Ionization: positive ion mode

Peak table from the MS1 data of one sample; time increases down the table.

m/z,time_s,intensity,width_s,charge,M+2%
671.064,157,4.1e3,1,-,-
653.066,157,3.9e3,1,-,-
443.528,157,3.8e3,3,3,-
336.394,157,3.7e3,2,-,-
460.834,157,9.0e3,3,-,-
485.225,157,5.8e3,3,2,-
488.228,157,4.1e3,3,-,-
294.812,157,3.8e3,2,-,-
516.779,157,1.6e4,2,2,-
605.329,157,1.5e4,2,2,-
403.894,157,1.4e4,2,3,-
323.820,157,1.1e4,2,-,-
422.734,157,8.3e3,2,2,-
416.543,157,6.7e3,2,3,-
357.503,157,6.0e3,2,3,-
763.354,157,5.6e3,2,1,-
397.887,157,5.1e3,2,3,-
574.499,157,4.9e3,2,-,-
499.035,157,4.7e3,2,-,-
442.591,158,1.2e4,2,3,-
383.897,158,9.4e3,2,3,-
498.779,158,7.4e3,2,-,-
498.527,158,7.1e3,3,-,-
664.704,158,6.0e3,2,-,-
575.339,158,5.8e3,2,1,-
637.782,158,4.2e3,2,2,-
308.185,158,4.9e3,4,-,-
574.696,158,4.5e3,2,-,-
677.350,158,4.2e3,2,-,-
370.673,158,3.9e3,3,-,-
733.841,158,7.7e3,2,2,-
502.215,158,5.2e3,2,-,-
177.137,158,4.2e3,5,-,-
176.557,158,4.0e3,5,-,-
518.305,158,3.6e3,4,1,-
350.111,159,1.0e4,2,-,-
392.202,159,5.6e3,2,-,-
236.070,159,4.7e3,8,-,-
388.253,160,2.9e4,2,1,-
371.226,160,1.5e4,2,1,-
391.946,160,6.2e3,2,2,-
362.238,160,5.3e3,3,-,-
386.873,160,4.9e3,2,-,-
473.472,160,4.3e3,2,-,-
473.720,160,4.2e3,2,2,-
522.257,160,3.9e3,2,3,-
409.181,160,3.7e3,2,-,-
519.766,160,2.8e4,2,2,-
359.495,160,9.4e3,2,3,-
552.733,160,5.0e3,2,-,-
538.739,160,4.4e3,2,-,-
593.907,160,3.8e3,2,-,-
667.090,160,7.2e3,2,-,-
398.730,160,6.0e3,2,-,-
218.974,160,4.6e3,8,-,-
687.317,161,1.9e4,2,2,-
471.201,161,5.5e3,2,3,-
666.846,161,4.9e3,3,2,-
699.359,161,4.6e3,2,-,-
272.186,161,2.0e4,2,1,-
377.145,161,1.3e4,2,-,-
814.909,161,1.1e4,2,2,-
433.190,161,1.0e4,2,3,-
399.125,161,6.5e3,2,1,-
257.975,161,5.7e3,6,-,-
336.193,161,4.7e3,2,-,-
236.073,161,4.2e3,3,-,-
325.149,161,4.1e3,2,-,-
417.451,161,2.0e4,2,2,-
417.701,161,1.7e4,2,-,-
556.263,161,1.4e4,2,3,-
537.614,161,7.2e3,2,-,-
672.349,161,5.7e3,2,2,-
409.720,161,5.2e3,2,-,-
409.219,161,5.1e3,2,-,-
683.017,161,4.4e3,2,3,-
418.205,161,4.0e3,2,-,-
147.091,162,1.5e4,3,1,-
215.125,162,9.9e3,4,-,-
387.160,162,8.1e3,2,-,-
777.878,162,1.3e4,3,2,-
220.063,162,1.0e4,2,-,-
759.378,162,7.3e3,3,-,-
575.297,162,7.2e3,2,3,-
373.841,162,6.1e3,2,3,-
174.056,162,4.9e3,3,-,-
758.973,162,1.4e4,2,-,-
758.775,162,1.2e4,2,-,-
759.172,162,1.1e4,2,-,-
777.627,162,8.1e3,3,2,-
759.365,162,7.6e3,3,-,-
948.453,162,7.0e3,4,-,-
330.201,162,5.9e3,2,-,-
948.206,162,5.6e3,2,-,-
437.867,162,5.6e3,2,3,-
758.573,162,4.7e3,2,-,-
504.582,162,3.9e3,3,3,-
777.888,163,9.2e3,3,2,-
123.040,163,1.3e4,128,-,-
279.092,163,8.0e3,9,-,-
822.422,163,4.5e3,2,-,-
486.589,163,4.3e3,2,-,-
465.924,163,4.3e3,3,3,-
698.374,163,3.9e3,2,2,-
610.243,164,5.1e3,2,2,-
573.307,164,4.4e3,2,-,-
553.291,164,7.4e3,2,-,-
622.799,164,7.2e3,2,2,-
578.799,164,3.6e3,2,2,-
394.875,164,9.7e3,2,3,-
126.991,164,5.0e3,20,-,-
948.960,164,4.6e3,4,-,-
591.808,164,4.1e3,1,2,-
546.211,164,4.0e3,2,-,-
556.296,165,8.9e3,2,-,-
948.707,165,5.6e3,5,-,-
506.267,165,4.7e3,3,3,-
538.783,165,1.1e4,2,-,-
538.530,165,7.9e3,2,2,-
447.570,165,7.1e3,2,3,-
371.132,165,4.0e3,2,-,-
415.253,165,1.0e4,2,-,-
118.122,165,6.4e3,13,-,-
588.263,165,4.5e3,2,2,-
599.388,166,2.0e4,2,1,-
343.538,166,2.0e4,3,3,-
300.199,166,1.0e4,2,2,-
514.804,166,7.0e3,2,2,-
263.138,166,1.6e4,2,-,-
525.868,166,6.9e3,2,-,-
360.235,166,5.4e3,3,-,-
343.129,166,9.8e3,2,-,-
526.066,166,6.2e3,3,-,-
596.647,166,5.4e3,4,3,-
525.662,166,5.3e3,2,-,-
236.073,166,4.0e3,2,-,-
272.933,167,8.4e3,7,-,-
416.199,167,6.9e3,2,2,-
511.292,167,4.7e3,1,2,-
248.223,167,2.1e4,2,-,-
502.597,167,4.5e3,2,-,-
544.966,167,4.0e3,2,3,-
442.927,167,2.4e4,2,3,-
663.884,167,1.3e4,2,2,-
455.576,167,6.3e3,2,3,-
273.955,167,6.4e3,7,-,-
90.528,167,3.8e3,5,-,-
245.135,168,5.6e3,3,-,-
112.978,168,1.6e4,113,-,-
422.732,168,9.5e3,2,2,-
447.600,168,7.6e3,3,3,-
501.290,168,7.1e3,3,-,-
218.974,168,4.7e3,4,-,-
292.086,168,5.9e3,2,-,-
330.041,168,4.0e3,2,-,-
255.010,169,3.7e3,32,-,-
215.093,169,5.2e3,72,-,-
218.977,169,4.8e3,2,-,-
526.790,169,4.6e3,2,-,-
168.024,169,4.0e3,107,-,-
521.780,170,6.3e3,2,2,-
476.306,170,2.9e4,2,1,-
481.261,170,2.1e4,2,1,-
498.945,170,7.7e3,3,3,-
459.276,170,4.8e3,2,-,-
619.305,170,4.4e3,2,-,-
538.245,170,4.2e3,3,-,-
257.164,171,8.1e3,3,-,-
299.493,171,6.7e3,3,2,-
585.805,171,6.0e3,2,2,-
612.333,171,4.5e3,2,3,-
441.272,171,4.2e3,2,2,-
459.996,171,4.1e3,3,-,-
431.997,171,2.0e4,3,1,-
597.989,171,9.6e3,3,1,21
308.481,171,8.8e3,3,1,-
376.561,171,5.8e3,2,3,-
388.004,171,3.8e3,3,-,-
273.951,172,5.8e3,1,-,-
433.941,172,6.3e3,2,-,-
218.974,172,4.6e3,6,-,-
452.251,172,7.4e3,2,2,-
434.195,172,6.8e3,2,-,-
554.265,172,4.7e3,2,3,-
578.250,172,4.5e3,2,3,-
500.186,172,4.1e3,2,-,-
402.686,172,1.4e4,2,2,-
469.750,172,1.1e4,2,-,-
469.501,172,9.9e3,3,2,-
625.662,172,4.9e3,3,3,-
501.606,172,3.7e3,2,3,-
393.955,173,2.1e4,2,-,-
360.186,173,1.6e4,2,3,-
402.941,173,1.3e4,2,-,-
785.390,173,1.2e4,3,2,-
474.909,173,1.1e4,2,3,-
536.583,173,1.1e4,2,3,-
539.777,173,9.0e3,2,2,-
475.241,173,8.7e3,3,-,-
886.523,173,3.8e3,2,-,-
273.955,173,5.5e3,3,-,-
537.257,173,4.6e3,3,-,-
462.743,174,6.8e3,2,2,-
218.151,174,6.4e3,11,-,-
658.683,174,5.1e3,2,3,-
513.598,174,3.8e3,2,-,-
585.324,174,5.3e3,2,-,-
445.257,174,4.6e3,2,-,-
520.330,175,2.0e4,2,-,-
525.285,175,1.4e4,2,-,-
272.933,175,8.6e3,7,-,-
445.010,175,4.3e3,3,-,-
236.070,175,4.0e3,11,-,-
423.255,175,6.5e3,2,2,-
494.273,175,5.9e3,2,-,-
329.853,175,5.0e3,2,-,-
572.812,176,8.8e3,2,2,-
231.907,176,6.3e3,19,-,-
583.800,176,5.6e3,3,-,-
169.045,176,4.2e3,57,-,-
583.293,176,4.2e3,2,-,-
471.258,176,3.9e3,2,-,-
471.011,176,3.8e3,2,2,-
177.953,176,6.8e3,29,-,-
304.211,176,5.2e3,2,-,-
604.306,176,4.7e3,3,-,-
394.862,176,4.1e3,3,3,-
528.790,176,1.6e4,2,2,-
389.199,176,8.8e3,2,3,-
604.650,176,4.7e3,2,-,-
575.311,176,3.9e3,2,2,-
621.832,177,9.7e3,2,2,-
273.951,177,5.8e3,3,-,-
474.977,177,5.5e3,2,2,-
218.977,177,4.6e3,2,-,-
632.966,177,4.4e3,2,-,-
633.311,177,4.0e3,2,-,-
610.845,177,2.8e4,2,2,-
514.802,177,2.6e4,3,2,-
621.839,177,9.5e3,2,2,-
618.821,177,9.4e3,3,2,-
661.318,177,5.5e3,3,2,-
343.538,177,5.0e3,2,3,-
629.820,177,5.0e3,3,2,-
154.004,177,4.1e3,74,-,-
514.806,177,2.4e4,3,2,-
448.214,177,2.1e4,2,3,-
412.883,177,1.3e4,2,3,-
441.266,177,1.1e4,3,-,-
433.967,177,9.1e3,3,2,-
434.220,177,8.1e3,3,-,-
671.811,177,5.1e3,2,-,-
503.762,177,3.6e3,2,-,-
571.327,178,1.4e4,3,2,-
257.975,178,5.7e3,8,-,-
607.344,178,7.8e3,2,-,-
441.505,178,4.1e3,2,-,-
90.526,178,4.1e3,58,-,-
564.355,178,1.4e4,2,-,-
606.845,178,1.2e4,2,2,-
417.549,178,3.7e3,2,-,-
569.310,179,9.0e3,2,-,-
457.697,179,4.1e3,2,-,-
407.175,179,9.8e3,2,2,-
956.736,179,9.3e3,3,-,-
956.886,179,9.1e3,3,-,-
957.026,179,7.3e3,3,-,-
775.390,179,7.2e3,2,1,-
956.450,179,6.1e3,3,-,-
837.022,179,4.5e3,3,2,-
837.397,179,4.3e3,5,-,-
837.145,179,4.3e3,4,2,-
652.689,179,4.3e3,4,3,-
381.848,179,3.8e3,2,-,-
459.981,179,1.9e4,2,-,-
468.715,179,1.1e4,3,2,-
468.968,179,1.1e4,2,-,-
956.594,179,8.7e3,3,-,-
624.616,179,6.9e3,2,3,-
653.018,179,5.2e3,2,-,-
917.443,179,4.8e3,2,2,-
578.283,179,4.1e3,4,3,-
957.175,179,4.1e3,4,-,-
523.936,179,4.1e3,3,3,-
375.379,179,3.8e3,2,-,-
837.279,180,4.9e3,2,-,-
219.150,180,4.7e3,3,-,-
363.657,180,4.2e3,2,2,-
523.927,180,3.6e3,2,3,-
436.754,180,1.8e4,2,2,-
183.185,180,7.7e3,2,-,-
664.669,180,4.8e3,2,3,-
688.357,180,3.7e3,3,-,-
475.326,180,5.1e3,2,-,-
539.960,181,4.1e3,2,3,-
316.052,181,1.7e4,2,-,-
188.919,181,1.4e4,1,-,-
318.878,181,1.4e4,2,-,-
273.955,181,1.1e4,9,-,-
280.095,181,8.4e3,1,-,-
77.037,181,5.5e3,2,-,-
167.013,181,1.8e4,114,-,-
255.942,181,1.6e4,4,-,-
126.990,181,5.5e3,11,-,-
783.856,181,4.6e3,3,2,-
236.070,181,3.8e3,12,-,-
73.532,181,3.7e3,115,-,-
543.799,182,1.2e4,2,1,-
652.023,182,3.7e3,3,-,-
608.385,182,1.0e4,2,1,-
553.951,182,8.6e3,2,3,-
134.117,182,5.1e3,53,-,-
613.333,183,4.0e3,2,-,-
665.350,183,9.1e3,3,-,-
352.152,183,4.4e3,1,-,-
218.151,183,5.8e3,29,-,-
257.975,183,5.3e3,3,-,-
930.152,183,3.9e3,3,-,-
689.114,184,9.4e3,2,2,-
552.101,184,6.2e3,2,-,-
930.289,184,4.7e3,2,-,-
520.269,184,4.5e3,2,3,-
525.277,184,3.9e3,2,-,-
551.697,184,1.6e4,2,-,-
551.894,184,1.1e4,3,-,-
272.933,184,8.6e3,7,-,-
689.365,184,8.6e3,3,2,-
546.291,184,7.0e3,3,1,-
540.040,184,4.2e3,2,-,-
558.942,185,4.9e3,3,3,-
836.909,185,3.7e3,2,2,-
558.275,185,1.1e4,2,3,-
721.345,185,9.2e3,2,2,-
817.935,185,8.1e3,2,2,-
493.883,185,5.2e3,2,3,-
370.919,185,4.0e3,2,-,-
627.645,185,4.0e3,3,3,-
556.988,185,1.0e4,3,3,-
652.409,185,6.3e3,1,1,-
257.979,185,4.8e3,6,-,-
218.974,185,4.6e3,8,-,-
875.970,185,4.2e3,3,-,-
875.680,185,3.8e3,3,-,-
675.103,186,4.6e3,2,-,-
443.013,186,6.8e3,3,-,-
442.756,186,6.6e3,3,2,-
243.206,187,1.6e4,3,-,-
651.330,187,9.4e3,3,3,-
726.338,187,5.6e3,3,2,-
326.825,187,7.5e3,2,-,-
680.354,187,4.0e3,3,1,-
936.272,188,1.3e4,2,-,-
935.844,188,1.1e4,3,-,-
936.558,188,6.4e3,3,-,-
935.701,188,5.8e3,3,1,-
218.977,188,4.2e3,2,-,-
936.130,188,1.5e4,3,-,-
935.991,188,1.3e4,3,1,-
936.421,188,1.0e4,3,-,-
475.728,188,6.6e3,3,2,-
912.498,188,6.3e3,2,1,-
675.636,188,4.0e3,2,3,-
936.283,188,1.2e4,3,-,-
819.115,188,4.4e3,3,-,-
317.490,188,3.7e3,3,-,-
273.166,189,1.5e4,4,-,-
713.688,189,5.4e3,3,3,-
717.844,189,5.3e3,2,-,-
217.107,189,9.6e3,3,-,-
717.351,189,5.0e3,2,-,-
716.373,189,4.3e3,3,-,-
904.882,190,1.0e4,2,2,-
260.185,190,9.1e3,3,-,-
616.245,190,9.0e3,2,3,-
658.930,190,7.8e3,2,3,-
173.082,190,4.7e3,3,-,-
301.074,190,3.7e3,83,-,-
968.911,190,6.0e3,2,2,-
218.974,190,4.4e3,3,-,-
569.275,191,1.8e4,2,3,-
521.805,191,9.1e3,2,2,-
477.308,191,4.7e3,2,2,-
612.879,191,8.2e3,2,2,-
257.975,191,5.0e3,4,-,-
554.020,191,4.3e3,1,-,-
272.933,192,8.4e3,17,-,-
255.945,192,1.4e4,21,-,-
229.139,192,1.1e4,2,-,-
767.163,192,4.2e3,2,-,-
735.068,192,6.3e3,3,3,-
126.990,192,5.0e3,12,-,-
430.244,193,1.9e4,2,1,-
503.788,193,7.0e3,2,2,-
504.040,193,5.2e3,2,-,-
188.069,193,4.8e3,4,-,-
548.793,193,6.5e3,2,2,-
619.341,193,7.9e3,3,-,-
282.903,193,3.8e3,9,-,-
672.438,194,7.2e3,2,1,-
560.972,194,4.5e3,2,3,-
